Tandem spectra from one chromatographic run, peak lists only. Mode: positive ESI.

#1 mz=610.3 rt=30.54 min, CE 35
    397.2 (100)
    448.3 (97)
    398.3 (27)
    449.2 (25)
    577.3 (24)
    195.2 (18)
    436.2 (14)
    365.3 (13)
    368.2 (11)
    578.3 (10)
    236.2 (9)
    366.3 (6)
    591.3 (4)

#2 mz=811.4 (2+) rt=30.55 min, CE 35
    736.6 (100)
    680.1 (59)
    722.7 (18)
    1164.6 (18)
    681.1 (17)
    666.0 (17)
    788.1 (16)
    737.5 (14)
    793.3 (13)
    1165.5 (11)
    1065.6 (8)
    1221.6 (7)
    994.6 (6)
    738.1 (6)
    789.0 (6)
    727.7 (5)
    1222.7 (4)

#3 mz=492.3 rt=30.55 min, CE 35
    351.3 (100)
    474.2 (28)
    352.3 (12)
    392.2 (11)
    475.3 (6)

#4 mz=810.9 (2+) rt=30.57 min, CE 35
    737.1 (100)
    680.0 (95)
    736.4 (94)
    666.1 (29)
    722.8 (29)
    1164.5 (27)
    681.1 (26)
    788.6 (20)
    1165.6 (18)
    1065.5 (15)
    1221.6 (15)
    787.9 (14)
    1222.7 (11)
    1066.6 (10)
    667.1 (9)
    727.8 (9)
    994.4 (9)
    794.1 (8)
    793.3 (8)
    1166.6 (7)
    738.3 (5)
    308.2 (5)
    1136.7 (5)

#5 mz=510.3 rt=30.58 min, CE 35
    392.3 (100)
    351.3 (73)
    269.2 (54)
    476.1 (48)
    474.2 (44)
    492.1 (30)
    431.4 (17)
    333.6 (16)
    465.3 (15)
    338.1 (14)
    319.1 (12)
    280.2 (12)
    151.3 (11)
    374.3 (10)
    490.7 (10)
    473.3 (9)
    479.9 (9)
    300.2 (9)
    391.2 (8)
    353.4 (7)
    472.5 (7)
    352.4 (7)
    367.5 (6)
    197.3 (6)
    233.2 (6)
    277.3 (6)
    460.3 (6)
    209.4 (6)
    463.5 (5)
    492.7 (5)
    369.3 (5)
    481.3 (5)
    215.1 (5)
    285.5 (4)
    398.6 (4)
    448.5 (4)

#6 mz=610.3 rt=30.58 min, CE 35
    448.3 (100)
    397.2 (99)
    398.3 (26)
    577.3 (25)
    449.3 (23)
    195.1 (14)
    436.3 (14)
    365.2 (13)
    368.2 (9)
    236.2 (7)
    578.3 (6)
    366.3 (6)
    591.4 (4)

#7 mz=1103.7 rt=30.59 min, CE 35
    665.3 (100)
    666.4 (32)
    1043.5 (26)
    647.3 (23)
    1044.5 (19)
    1083.7 (18)
    1084.7 (15)
    486.4 (13)
    892.5 (12)
    485.4 (12)
    667.3 (12)
    1045.7 (9)
    893.5 (8)
    339.3 (8)
    607.4 (7)
    632.2 (7)
    834.5 (6)
    891.7 (6)
    648.4 (5)
    1085.7 (5)
    357.2 (5)
    504.3 (4)
    536.4 (4)

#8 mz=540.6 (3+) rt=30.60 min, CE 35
    736.7 (100)
    737.6 (18)
    491.6 (16)
    509.8 (10)
    680.1 (6)
    497.7 (5)

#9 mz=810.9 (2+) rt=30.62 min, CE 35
    736.6 (100)
    680.1 (55)
    737.6 (20)
    1164.6 (18)
    788.2 (17)
    666.1 (17)
    1165.6 (14)
    681.0 (12)
    722.4 (9)
    723.1 (9)
    793.2 (9)
    727.9 (8)
    1065.5 (8)
    1221.6 (8)
    1066.5 (7)
    1222.6 (6)
    1166.7 (5)
    789.0 (4)
    994.4 (4)

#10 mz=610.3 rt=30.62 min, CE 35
    448.2 (100)
    397.3 (82)
    449.2 (24)
    577.3 (23)
    398.3 (22)
    195.2 (16)
    365.3 (15)
    436.2 (12)
    368.1 (11)
    578.3 (8)
    396.5 (7)
    236.3 (7)
    366.4 (4)

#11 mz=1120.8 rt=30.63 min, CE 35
    1102.4 (100)
    1044.5 (56)
    666.5 (56)
    665.6 (32)
    1084.5 (19)
    1101.3 (13)
    893.5 (12)
    1045.4 (12)
    570.4 (10)
    1043.4 (10)
    633.6 (8)
    892.1 (8)
    1103.5 (7)
    958.5 (7)
    405.4 (6)
    957.3 (6)
    983.5 (6)
    648.5 (6)
    1086.0 (5)
    860.6 (5)
    1087.7 (5)
    608.5 (5)

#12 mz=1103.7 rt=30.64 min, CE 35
    665.3 (100)
    666.4 (34)
    1043.5 (29)
    1044.4 (24)
    1083.6 (23)
    647.3 (18)
    485.3 (14)
    1084.6 (13)
    892.5 (13)
    486.3 (12)
    607.2 (11)
    1045.5 (10)
    339.2 (9)
    893.4 (8)
    648.4 (8)
    632.3 (7)
    1085.7 (7)
    667.3 (7)
    834.5 (6)
    891.6 (5)
    608.3 (5)
    859.3 (5)
    860.5 (5)
    504.3 (4)

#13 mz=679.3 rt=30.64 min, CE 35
    487.2 (100)
    469.2 (51)
    437.2 (48)
    647.4 (36)
    455.3 (28)
    486.4 (19)
    451.3 (14)
    468.4 (12)
    454.3 (11)
    283.1 (11)
    629.0 (9)
    593.1 (8)
    661.2 (8)
    273.3 (8)
    355.3 (7)
    413.2 (6)
    644.5 (6)
    419.3 (6)
    660.4 (5)
    611.3 (5)
    271.2 (4)
    409.5 (4)
    488.3 (4)
    457.4 (4)

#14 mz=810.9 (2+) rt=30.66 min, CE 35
    736.6 (100)
    680.1 (57)
    1164.5 (20)
    737.6 (18)
    681.0 (15)
    666.2 (15)
    722.7 (14)
    1165.6 (12)
    788.6 (12)
    787.9 (10)
    1065.6 (8)
    793.7 (7)
    1221.8 (7)
    1222.7 (7)
    728.1 (7)
    723.7 (6)
    1066.6 (6)
    994.5 (5)
    1166.6 (4)
    792.8 (4)

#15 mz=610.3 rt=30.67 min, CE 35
    397.3 (100)
    448.3 (93)
    398.3 (25)
    449.3 (23)
    577.3 (20)
    195.2 (16)
    436.1 (13)
    365.3 (12)
    368.2 (11)
    236.2 (7)
    578.4 (7)
    437.4 (5)
    395.5 (4)

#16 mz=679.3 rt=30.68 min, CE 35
    487.3 (100)
    437.3 (81)
    469.2 (51)
    647.2 (48)
    455.1 (28)
    486.5 (28)
    629.1 (25)
    661.2 (16)
    451.2 (14)
    283.3 (13)
    468.1 (10)
    436.2 (7)
    659.8 (7)
    409.4 (7)
    355.2 (7)
    273.3 (6)
    271.2 (5)
    643.4 (5)
    454.3 (5)
    301.4 (4)

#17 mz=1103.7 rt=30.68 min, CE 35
    665.3 (100)
    666.4 (37)
    1043.4 (30)
    1083.6 (24)
    647.3 (22)
    1044.5 (20)
    892.5 (15)
    1084.6 (13)
    485.3 (13)
    607.3 (12)
    667.5 (11)
    486.4 (11)
    893.5 (9)
    1045.5 (8)
    632.3 (7)
    891.4 (7)
    834.5 (6)
    648.3 (6)
    339.2 (5)
    835.4 (5)
    1085.7 (5)
    859.3 (4)
    608.5 (4)
    504.3 (4)
    745.5 (4)

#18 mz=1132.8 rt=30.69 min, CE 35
    1101.5 (100)

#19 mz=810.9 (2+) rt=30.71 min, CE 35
    736.6 (100)
    680.1 (69)
    737.5 (19)
    788.1 (18)
    1164.6 (16)
    722.8 (15)
    681.1 (14)
    1165.6 (12)
    666.5 (12)
    665.8 (8)
    1221.6 (8)
    1065.6 (8)
    727.7 (8)
    793.3 (7)
    794.1 (5)
    1066.6 (5)
    1222.5 (5)
    994.5 (4)

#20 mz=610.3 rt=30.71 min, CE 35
    448.3 (100)
    397.3 (95)
    577.3 (25)
    398.3 (23)
    449.3 (22)
    195.1 (17)
    365.2 (14)
    436.3 (12)
    368.3 (11)
    236.2 (9)
    578.4 (8)
    366.3 (5)
    399.4 (4)

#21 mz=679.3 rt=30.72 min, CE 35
    487.2 (100)
    437.3 (64)
    469.2 (57)
    647.4 (52)
    451.4 (23)
    486.6 (18)
    455.3 (18)
    419.4 (17)
    629.2 (14)
    283.2 (13)
    409.4 (11)
    660.9 (10)
    468.2 (9)
    273.3 (7)
    301.2 (6)
    255.2 (5)
    662.4 (5)
    611.2 (4)

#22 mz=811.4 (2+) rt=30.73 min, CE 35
    736.6 (100)
    680.5 (35)
    679.8 (31)
    737.6 (20)
    1164.6 (19)
    722.6 (16)
    666.1 (14)
    1165.7 (9)
    787.9 (9)
    788.6 (8)
    1221.7 (8)
    793.7 (8)
    1065.5 (7)
    727.7 (5)
    1222.6 (5)
    1066.6 (5)
    994.6 (4)

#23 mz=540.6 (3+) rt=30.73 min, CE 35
    736.4 (100)
    737.1 (99)
    491.4 (18)
    497.9 (10)
    738.1 (9)
    509.9 (8)
    679.8 (7)
    525.3 (4)

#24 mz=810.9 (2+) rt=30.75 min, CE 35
    736.7 (100)
    680.1 (61)
    1164.6 (19)
    737.7 (17)
    681.1 (13)
    787.8 (12)
    788.7 (11)
    1165.5 (11)
    722.4 (10)
    665.9 (10)
    666.6 (9)
    723.1 (9)
    1221.7 (8)
    1065.6 (7)
    793.6 (6)
    1222.6 (6)
    1066.6 (5)
    727.8 (5)
    1166.6 (4)

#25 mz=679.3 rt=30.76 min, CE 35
    487.2 (100)
    437.3 (75)
    469.1 (58)
    647.2 (49)
    486.5 (25)
    451.3 (22)
    455.3 (22)
    629.1 (13)
    419.4 (11)
    273.3 (10)
    271.1 (10)
    457.2 (9)
    409.3 (9)
    283.2 (8)
    301.2 (8)
    661.3 (8)
    485.3 (8)
    435.5 (5)
    643.2 (5)
    355.1 (5)

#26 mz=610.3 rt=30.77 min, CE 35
    448.3 (100)
    397.3 (98)
    398.3 (24)
    449.3 (23)
    577.3 (22)
    365.2 (16)
    368.1 (14)
    195.2 (14)
    436.3 (11)
    396.7 (9)
    578.3 (8)
    236.3 (8)
    450.5 (6)
    366.3 (5)
    437.3 (5)

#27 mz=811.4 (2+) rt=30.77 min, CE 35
    736.6 (100)
    679.9 (35)
    680.5 (31)
    737.7 (20)
    1164.6 (18)
    722.7 (15)
    666.1 (15)
    788.1 (13)
    1165.7 (9)
    1065.5 (8)
    793.1 (8)
    1221.7 (7)
    728.1 (6)
    1222.6 (6)
    794.2 (5)
    1066.6 (5)
    789.1 (5)
    681.6 (4)
    723.6 (4)
    994.4 (4)
    667.2 (4)

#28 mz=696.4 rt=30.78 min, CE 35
    487.2 (100)
    629.3 (62)
    647.3 (50)
    679.0 (48)
    678.3 (20)
    355.1 (15)
    628.6 (13)
    469.4 (10)
    455.3 (9)
    437.3 (8)
    597.6 (6)
    643.2 (6)
    345.3 (4)
    468.5 (4)
    511.5 (4)

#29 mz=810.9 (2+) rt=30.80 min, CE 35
    736.7 (100)
    679.9 (39)
    680.5 (27)
    1164.6 (22)
    666.1 (19)
    722.6 (15)
    1221.6 (11)
    737.6 (11)
    727.9 (8)
    1165.7 (8)
    788.0 (8)
    788.8 (8)
    723.6 (6)
    793.1 (6)
    1066.5 (6)
    1166.7 (5)
    1065.6 (5)
    1222.7 (5)

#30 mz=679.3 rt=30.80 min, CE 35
    487.2 (100)
    647.3 (76)
    469.1 (71)
    437.2 (64)
    629.1 (21)
    455.4 (21)
    451.1 (16)
    419.4 (13)
    283.3 (12)
    661.3 (11)
    355.3 (8)
    611.1 (7)
    273.3 (5)
    454.5 (5)
    660.1 (5)
    643.5 (5)
    337.4 (5)
    301.1 (4)

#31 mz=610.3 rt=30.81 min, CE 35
    397.2 (100)
    448.3 (100)
    449.3 (27)
    398.4 (27)
    577.3 (22)
    195.2 (17)
    365.4 (15)
    436.3 (14)
    368.3 (12)
    578.3 (8)
    236.1 (6)
    434.3 (5)
    395.3 (5)
    396.2 (5)
    366.4 (4)

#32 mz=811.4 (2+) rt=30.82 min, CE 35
    680.1 (100)
    736.4 (97)
    737.1 (93)
    1164.6 (30)
    666.1 (26)
    722.7 (25)
    1165.6 (16)
    680.9 (15)
    1065.5 (15)
    788.0 (14)
    788.7 (13)
    1221.6 (12)
    793.2 (11)
    727.6 (10)
    738.1 (10)
    794.2 (8)
    1066.6 (8)
    681.8 (7)
    1222.5 (7)
    1166.6 (6)
    994.5 (6)
    308.3 (6)
    666.9 (6)
    723.7 (6)
    728.6 (4)
    995.5 (4)
    538.4 (4)
    789.6 (4)

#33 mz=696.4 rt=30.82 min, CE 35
    678.9 (100)
    487.2 (81)
    647.4 (61)
    628.9 (33)
    455.2 (29)
    661.2 (27)
    629.5 (24)
    355.0 (18)
    468.9 (14)
    486.5 (14)
    437.3 (12)
    646.8 (11)
    546.9 (9)
    313.1 (7)
    283.3 (6)
    301.2 (6)
    342.6 (5)
    439.4 (5)
    593.6 (5)
    677.6 (4)
    642.2 (4)

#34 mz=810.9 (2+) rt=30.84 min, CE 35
    737.1 (100)
    680.1 (89)
    736.4 (88)
    1164.6 (30)
    1165.6 (24)
    722.7 (23)
    788.2 (23)
    665.9 (22)
    681.0 (19)
    666.6 (15)
    1065.6 (14)
    1221.7 (14)
    793.3 (14)
    727.6 (11)
    738.1 (8)
    994.4 (8)
    1222.7 (8)
    1066.5 (7)
    308.2 (7)
    723.6 (6)
    1166.7 (6)
    789.3 (6)
    456.2 (5)
    794.2 (5)
    995.5 (4)
    439.3 (4)

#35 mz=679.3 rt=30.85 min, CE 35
    487.1 (100)
    469.2 (53)
    437.4 (50)
    647.3 (44)
    455.2 (24)
    451.2 (10)
    436.7 (8)
    643.4 (8)
    283.4 (7)
    409.2 (7)
    418.9 (6)
    419.5 (6)
    355.1 (6)
    629.3 (5)
    337.3 (5)
    628.6 (5)
    273.3 (5)
    661.2 (5)
    271.2 (4)

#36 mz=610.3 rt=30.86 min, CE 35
    397.2 (100)
    448.3 (97)
    449.3 (26)
    577.4 (21)
    398.4 (20)
    195.2 (17)
    436.3 (15)
    365.3 (12)
    578.3 (10)
    368.3 (9)
    236.3 (7)
    366.3 (5)

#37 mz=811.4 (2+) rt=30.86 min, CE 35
    736.6 (100)
    680.1 (58)
    737.6 (21)
    1164.6 (17)
    788.1 (16)
    681.1 (14)
    666.2 (13)
    793.5 (11)
    723.2 (10)
    1065.5 (9)
    1165.7 (8)
    722.4 (7)
    1221.5 (7)
    1222.7 (6)
    728.1 (5)
    789.2 (5)
    1066.5 (4)

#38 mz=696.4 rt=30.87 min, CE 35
    487.2 (100)
    678.9 (90)
    629.1 (76)
    647.3 (65)
    455.4 (25)
    437.4 (20)
    486.5 (18)
    661.0 (16)
    355.2 (13)
    337.4 (12)
    469.3 (8)
    593.2 (7)
    283.3 (7)
    643.4 (5)
    379.3 (5)
    457.1 (4)
    474.5 (4)
    598.6 (4)

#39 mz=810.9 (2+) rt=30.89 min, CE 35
    736.6 (100)
    680.6 (38)
    679.8 (38)
    737.6 (24)
    666.1 (20)
    722.7 (20)
    1164.6 (20)
    788.6 (15)
    787.9 (13)
    1165.6 (12)
    793.5 (10)
    1221.6 (10)
    1065.5 (9)
    1222.7 (7)
    1066.7 (7)
    727.7 (7)
    1166.6 (6)
    723.5 (4)
    994.4 (4)
    681.5 (4)
    667.1 (4)

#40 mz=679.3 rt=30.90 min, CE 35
    487.3 (100)
    437.4 (58)
    647.2 (51)
    469.3 (48)
    455.1 (25)
    486.6 (18)
    451.3 (12)
    643.2 (10)
    629.3 (9)
    453.8 (8)
    409.4 (8)
    355.1 (7)
    419.3 (7)
    611.1 (7)
    661.0 (7)
    271.1 (7)
    337.2 (7)
    468.5 (6)
    273.3 (6)
    283.0 (5)
    311.3 (4)

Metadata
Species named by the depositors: Solanum melongena
Acquired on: LTQ-FT (Thermo Fisher Scientific)
Sample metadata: tissue: flesh of fruit; cultivar: Senryounigou; organism: Solanum melongena
Study: Comparison of metabolites among eggplant fruit tissues
